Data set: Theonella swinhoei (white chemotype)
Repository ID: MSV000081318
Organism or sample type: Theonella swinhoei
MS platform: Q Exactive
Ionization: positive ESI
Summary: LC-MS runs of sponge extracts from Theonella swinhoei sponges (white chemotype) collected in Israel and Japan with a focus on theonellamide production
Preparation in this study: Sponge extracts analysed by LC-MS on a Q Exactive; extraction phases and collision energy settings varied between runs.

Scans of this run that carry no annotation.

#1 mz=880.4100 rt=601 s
mass,rel. int.
815.4191,4
816.4133,4
817.4009,4
817.9548,3
818.3828,3
840.8801,5
841.3875,3
849.3840,9
860.4344,4
861.4395,12
861.9177,3
862.4136,4
862.8971,3
863.4164,20
864.4269,5
870.4063,58
870.9084,66
871.4081,46
871.9072,27
872.3931,31
872.8870,16
873.3812,17
873.8655,3
878.4520,52
880.4131,100

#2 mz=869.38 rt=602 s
mass,rel. int.
803.4043,5
849.3997,46
849.8931,16
850.4028,48
850.8755,6
851.3954,27
852.3875,10
853.4193,8
857.8995,5
858.3959,29
858.8959,30
859.3890,19
859.8800,14
860.3743,9
867.4113,100

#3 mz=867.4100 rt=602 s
mass,rel. int.
801.3994,10
802.4017,10
803.4052,3
847.4429,9
848.4044,20
848.8951,18
849.4004,38
849.8923,7
850.4026,15
851.3964,7
856.3889,3
856.8939,6
857.3984,40
857.8995,40
858.3974,29
858.8975,18
859.3873,9
859.8782,5
860.3757,3
865.4356,31
865.8961,6
867.4097,100

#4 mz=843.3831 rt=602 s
mass,rel. int.
827.3669,8
834.3793,100
834.8804,99
835.3793,64
835.8785,35
836.3757,30
836.8754,8
841.3864,11
843.3755,96

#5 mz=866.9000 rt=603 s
mass,rel. int.
801.3993,45
802.4026,27
803.4058,8
847.4448,37
848.4036,52
848.8936,48
849.3995,97
849.8926,18
850.4012,35
850.8738,4
851.3894,6
856.3963,15
856.9003,15
857.3975,100
857.8982,88
858.3978,70
858.8965,31
859.3866,21
859.8801,8
866.9036,57

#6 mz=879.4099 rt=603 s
mass,rel. int.
815.4102,6
860.4236,8
861.4269,8
863.4106,7
870.4081,58
870.9075,50
871.4067,35
871.9030,19
872.3917,15
877.4628,38
877.8928,3
879.4166,100

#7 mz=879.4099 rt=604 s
mass,rel. int.
204.0653,12
239.1013,4
745.1000,3
751.1440,2
815.4102,3
817.4120,3
840.3803,4
840.8865,4
849.3883,4
849.8897,8
861.4254,10
862.4190,4
863.4116,18
864.4159,9
865.4022,10
870.4088,60
870.9086,59
871.4096,55
871.9092,31
872.3961,30
872.8901,20
873.3851,21
873.8777,10
879.4137,100

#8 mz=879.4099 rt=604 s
mass,rel. int.
147.0435,6
204.0653,39
239.1022,18
630.2238,4
801.4045,5
815.4197,6
817.4150,6
819.4092,24
840.3677,5
842.3786,15
849.3871,7
849.8829,5
862.4114,6
862.9064,6
863.4120,39
864.4104,18
864.8811,6
865.4061,58
870.4070,59
870.9072,100
871.4089,82
871.9078,49
872.3914,44
872.8876,37
873.3823,38
873.8848,13
874.3782,33
879.4193,85

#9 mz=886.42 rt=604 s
mass,rel. int.
124.8326,4
185.1564,5
192.8556,5
256.0059,6
397.8615,7
491.2848,13
806.3713,7
807.3544,10
855.3826,7
866.4008,12
867.4094,51
869.4107,9
875.8813,8
877.4065,39
877.9231,21
878.4178,33
878.8975,14
879.3925,25
879.8884,13
884.4176,67
886.4081,100

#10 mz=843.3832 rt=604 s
mass,rel. int.
827.3702,8
827.8723,7
834.3791,100
834.8806,100
835.3798,69
835.8785,35
836.3766,32
836.8771,19
837.3771,4
843.3746,92

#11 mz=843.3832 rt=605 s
mass,rel. int.
827.3680,10
827.8730,10
828.3677,6
834.3789,100
834.8801,99
835.3792,73
835.8789,37
836.3769,34
836.8748,19
837.3752,10
843.3736,82

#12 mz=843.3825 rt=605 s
mass,rel. int.
827.3676,16
827.8723,14
828.3692,10
834.3794,61
834.8803,100
835.3790,83
835.8781,46
836.3768,39
836.8770,29
837.3762,19
837.8759,10
843.3721,52

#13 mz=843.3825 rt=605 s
mass,rel. int.
827.3698,14
827.8713,11
828.3688,8
834.3793,100
834.8806,98
835.3790,91
835.8792,44
836.3754,42
836.8768,29
837.3779,15
837.8743,5
843.3745,80

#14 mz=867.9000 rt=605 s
mass,rel. int.
802.4017,15
803.4045,7
848.3969,46
848.8954,47
849.4001,100
849.8901,16
850.4019,37
850.8777,5
851.3922,23
856.8945,9
857.3989,86
857.8986,87
858.3979,69
858.8978,45
859.3862,22
859.8818,12
860.3768,8
865.8973,7
867.8960,29

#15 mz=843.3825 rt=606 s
mass,rel. int.
827.3661,17
827.8719,12
828.3664,9
828.8730,5
829.4329,5
834.3798,51
834.8805,100
835.3793,84
835.8772,44
836.3755,48
836.8752,34
837.3739,21
837.8747,11
838.3751,5
843.3732,43

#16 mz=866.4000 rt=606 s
mass,rel. int.
801.3987,26
802.4000,11
846.4695,9
847.4449,35
848.3990,47
848.8958,43
849.3990,71
849.8934,13
850.4021,20
855.9020,5
856.3945,18
856.8948,16
857.3979,93
857.8986,88
858.3979,55
858.8953,32
859.3849,13
864.4821,20
866.4128,100

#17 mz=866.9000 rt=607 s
mass,rel. int.
801.3989,22
802.4015,15
847.4432,30
848.4003,48
848.8955,43
849.3999,84
849.8940,14
850.4017,31
851.3937,5
856.3959,12
856.8959,17
857.3975,100
857.8990,84
858.3981,61
858.8965,33
859.3871,19
859.8803,8
866.9029,55

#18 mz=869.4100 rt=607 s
mass,rel. int.
849.3971,50
849.8969,19
850.4000,41
850.8842,6
851.4022,27
852.3928,13
853.4224,9
858.3975,34
858.8956,31
859.3912,19
859.8698,8
860.3748,10
860.8723,4
867.4098,100
867.8946,26
869.4080,80

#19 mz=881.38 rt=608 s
mass,rel. int.
147.0435,30
182.0813,6
204.0650,88
239.1014,47
442.1603,5
816.4031,5
819.4079,14
840.8762,8
848.3955,4
849.3898,6
862.4021,12
863.4162,30
864.4100,18
864.8931,5
865.4124,46
869.8989,5
870.4100,60
870.9062,100
871.4078,76
871.9073,61
872.3937,47
872.8779,29
873.3962,32
873.8812,26
874.3853,27
879.4146,85

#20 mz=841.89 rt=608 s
mass,rel. int.
833.8721,4
834.3793,100
834.8805,66
835.3792,13
841.8873,42

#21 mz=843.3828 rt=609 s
mass,rel. int.
799.3895,4
827.3707,15
827.8710,12
828.3619,9
828.8698,4
834.3797,59
834.8807,100
835.3798,74
835.8784,50
836.3770,47
836.8756,28
837.3759,23
837.8729,7
838.3700,7

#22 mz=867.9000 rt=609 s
mass,rel. int.
802.4004,11
848.3999,46
848.8953,46
849.3987,100
849.8976,20
850.4022,42
850.8813,6
851.3959,22
856.8965,8
857.3975,95
857.8986,93
858.3986,72
858.8979,39
859.3856,21
859.8822,10
860.3744,9
865.9059,7
867.8978,26

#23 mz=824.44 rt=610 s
mass,rel. int.
726.4171,11
727.4187,4
804.4163,40
805.4177,29
806.4177,7
822.4269,100

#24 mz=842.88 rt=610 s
mass,rel. int.
834.3792,100
834.8806,88
835.3792,61
835.8792,23
836.3734,7
842.8841,25

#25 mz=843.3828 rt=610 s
mass,rel. int.
827.3708,8
833.8754,4
834.3793,94
834.8802,89
835.3791,64
835.8776,30
836.3755,24
836.8702,6
841.3853,20
843.3724,100

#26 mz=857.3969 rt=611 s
mass,rel. int.
841.3862,47
841.8878,43
842.3871,30
842.8870,13
843.3793,6
848.3951,32
848.8957,59
849.3941,59
849.8932,34
850.3907,100
850.8919,89
851.3905,56
851.8890,33
852.3871,13
857.3971,29

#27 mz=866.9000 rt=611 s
mass,rel. int.
801.4037,7
802.4007,4
847.4445,28
848.3979,53
848.8954,49
849.4000,75
849.8956,11
850.4032,27
851.4037,4
856.3978,13
856.8960,16
857.3975,94
857.8987,100
858.3968,64
858.8975,32
859.3902,16
859.8845,5
864.9146,4
866.9028,62

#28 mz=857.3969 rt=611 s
mass,rel. int.
841.3858,42
841.8881,42
842.3857,21
848.3937,79
848.8959,80
849.3943,68
849.8932,37
850.3903,100
850.8915,88
851.3909,45
851.8911,8
857.3970,82

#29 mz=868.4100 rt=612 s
mass,rel. int.
848.3970,35
848.8954,50
849.3994,94
849.8946,22
850.4017,37
850.8721,7
851.3990,24
852.4045,7
857.3988,49
857.8998,92
858.3973,77
858.8961,45
859.3907,23
859.8822,10
860.3793,5
860.8843,6
866.4163,51
866.9032,58
868.4129,100

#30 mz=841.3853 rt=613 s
mass,rel. int.
821.4213,4
833.3737,6
833.8762,6
834.3793,100
834.8804,27
839.4234,12
841.3861,86

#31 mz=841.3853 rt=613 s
mass,rel. int.
833.8801,4
834.3794,100
834.8806,70
835.3783,15
841.3870,62

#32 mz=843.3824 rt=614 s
mass,rel. int.
827.3680,14
827.8687,13
828.3658,8
828.8672,4
829.4394,6
834.3796,66
834.8807,100
835.3798,79
835.8799,49
836.3779,39
836.8768,31
837.3758,19
837.8741,8
843.3755,54

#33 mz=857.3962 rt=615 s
mass,rel. int.
841.3865,32
841.8877,23
842.3810,4
848.3940,100
848.8956,98
849.3948,73
849.8943,40
850.3910,78
850.8917,50
851.3876,10
857.3968,100

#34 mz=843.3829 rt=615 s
mass,rel. int.
827.3741,6
833.8777,4
834.3799,100
834.8807,100
835.3809,62
835.8800,32
836.3766,24
836.8810,5
841.3865,22
843.3757,96

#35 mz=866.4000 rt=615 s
mass,rel. int.
846.4693,8
847.4460,30
848.3976,48
848.8951,43
849.3997,64
849.8943,12
850.4027,15
855.4024,4
855.9028,9
856.3950,19
856.8967,18
857.3976,100
857.8985,88
858.3979,66
858.8958,29
859.3901,12
864.4851,20

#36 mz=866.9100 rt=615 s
mass,rel. int.
847.4437,29
848.3981,47
848.8970,44
849.4003,73
849.8944,17
850.4030,25
856.3958,14
856.8965,16
857.3976,100
857.8987,97
858.3975,67
858.8964,34
859.3928,19
859.8754,7
864.9057,7
866.9017,62

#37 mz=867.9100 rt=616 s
mass,rel. int.
848.3964,41
848.8963,46
849.3983,79
849.8956,16
850.4022,33
850.8769,6
851.3985,16
856.8964,7
857.3967,82
857.8983,100
858.3961,70
858.8967,39
859.3906,23
859.8741,8
860.3706,5
860.8804,5
865.8977,10

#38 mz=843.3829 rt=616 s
mass,rel. int.
827.3708,9
827.8732,5
833.8922,4
834.3795,96
834.8808,85
835.3798,65
835.8794,31
836.3766,30
836.8754,16
843.3764,100

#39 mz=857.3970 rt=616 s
mass,rel. int.
841.3862,40
841.8879,45
842.3856,29
842.8887,16
843.3659,7
848.3898,6
848.8957,61
849.3953,78
849.8955,47
850.3909,100
850.8914,81
851.3904,52
851.8890,32
852.3885,14
852.8848,5

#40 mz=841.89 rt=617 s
mass,rel. int.
833.3766,5
833.8820,4
834.3793,100
834.8809,68
835.3780,15
841.8879,63
